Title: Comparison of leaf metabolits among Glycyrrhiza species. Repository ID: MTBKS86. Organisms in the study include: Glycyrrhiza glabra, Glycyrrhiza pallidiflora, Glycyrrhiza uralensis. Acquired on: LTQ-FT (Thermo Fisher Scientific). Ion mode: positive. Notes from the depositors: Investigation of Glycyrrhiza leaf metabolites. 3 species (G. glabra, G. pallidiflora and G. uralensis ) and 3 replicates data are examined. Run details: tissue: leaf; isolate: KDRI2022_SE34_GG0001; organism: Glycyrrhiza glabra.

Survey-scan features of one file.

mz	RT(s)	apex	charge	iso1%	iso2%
555.176	376	3.1e4	-	-	-
309.998	376	2.5e4	-	-	-
681.220	378	9.3e4	-	-	-
1031.329	378	6.5e4	-	-	-
527.140	378	3.5e4	-	-	-
325.113	380	4.9e4	-	-	-
869.276	380	4.7e4	-	-	-
864.320	380	4.3e4	-	-	-
259.584	380	3.9e4	-	-	-
522.185	380	2.6e4	-	-	-
1026.373	380	2.6e4	-	-	-
488.198	382	3.6e4	-	-	-
723.196	382	3.6e4	-	-	-
272.134	382	2.7e4	-	-	-
360.141	385	9.9e4	1	15	-
360.147	385	6.2e4	-	-	-
325.110	385	4.4e4	-	-	-
702.255	385	4.2e4	-	-	-
505.176	385	3.1e4	-	-	-
689.212	385	2.6e4	-	-	-
667.229	385	2.5e4	-	-	-
381.080	386	1.3e5	1	14	8
476.198	386	1.1e5	1	17	-
685.241	386	7.8e4	1	24	-
325.106	386	6.2e4	1	11	-
649.219	386	4.7e4	1	31	-
343.124	386	4.6e4	1	20	-
365.096	386	4.5e4	1	17	-
684.256	386	3.6e4	1	20	-
504.193	386	3.5e4	-	-	-
1027.356	386	3.5e4	1	40	-
381.070	386	3.0e4	-	-	-
235.181	388	3.3e4	-	-	-
459.188	388	2.6e4	-	-	-
264.067	390	8.1e4	1	11	-
361.153	390	6.4e4	-	-	-
246.061	390	6.1e4	-	-	-
264.069	390	5.4e4	1	17	-
702.234	390	4.8e4	1	21	-
343.123	390	3.5e4	1	26	-
458.173	391	6.7e4	1	19	-
458.182	391	4.8e4	-	-	-
1049.339	391	4.5e4	-	-	-
800.304	391	3.2e4	-	-	-
264.074	391	2.9e4	-	-	-
376.038	393	9.9e4	1	22	-
379.135	393	8.7e4	-	-	-
606.188	393	7.1e4	1	39	-
707.210	393	3.0e4	-	-	-
380.032	393	2.9e4	1	20	-
361.154	395	4.9e4	-	-	-
965.332	395	4.4e4	1	42	-
644.144	395	3.9e4	-	-	-
707.189	395	3.6e4	1	25	-
309.998	395	3.0e4	-	-	-
286.053	395	2.9e4	-	-	-
948.305	395	2.8e4	1	38	-
547.235	395	2.8e4	-	-	-
315.129	395	2.6e4	-	-	-
527.136	396	4.2e4	-	-	-
970.288	396	3.9e4	1	34	-
549.118	396	3.2e4	-	-	-
628.144	396	2.9e4	-	-	-
275.097	401	5.0e4	-	-	-
502.153	401	3.8e4	-	-	-
275.100	401	2.9e4	-	-	-
746.330	403	6.6e4	1	44	-
468.087	406	3.5e4	-	-	-
356.061	406	2.9e4	-	-	-
472.099	406	2.7e4	-	-	-
573.164	406	2.7e4	-	-	-
455.101	407	1.2e5	1	16	-
255.098	407	7.9e4	-	-	-
288.069	407	3.7e4	-	-	-
568.209	407	3.1e4	-	-	-
460.090	407	2.5e4	-	-	-
242.087	410	8.4e4	-	-	-
589.159	410	4.2e4	-	-	-
471.081	410	2.7e4	-	-	-
247.040	410	2.7e4	-	-	-
404.140	410	2.4e4	-	-	-
441.111	412	7.5e4	-	-	-
233.063	412	6.7e4	-	-	-
263.017	412	4.7e4	-	-	-
441.122	412	4.6e4	-	-	-
527.159	412	2.9e4	-	-	-
247.042	414	8.9e4	1	12	-
740.247	414	4.6e4	-	-	-
622.219	414	4.3e4	-	-	-
459.102	414	3.6e4	-	-	-
522.203	414	3.4e4	-	-	-
233.059	414	3.2e4	-	-	-
247.038	414	3.1e4	-	-	-
457.102	414	3.0e4	-	-	-
316.160	414	2.9e4	-	-	-
242.084	414	2.4e4	-	-	-
242.087	417	8.9e4	-	-	-
330.140	418	4.4e4	-	-	-
380.032	418	3.2e4	-	-	-
244.093	420	9.0e4	-	-	-
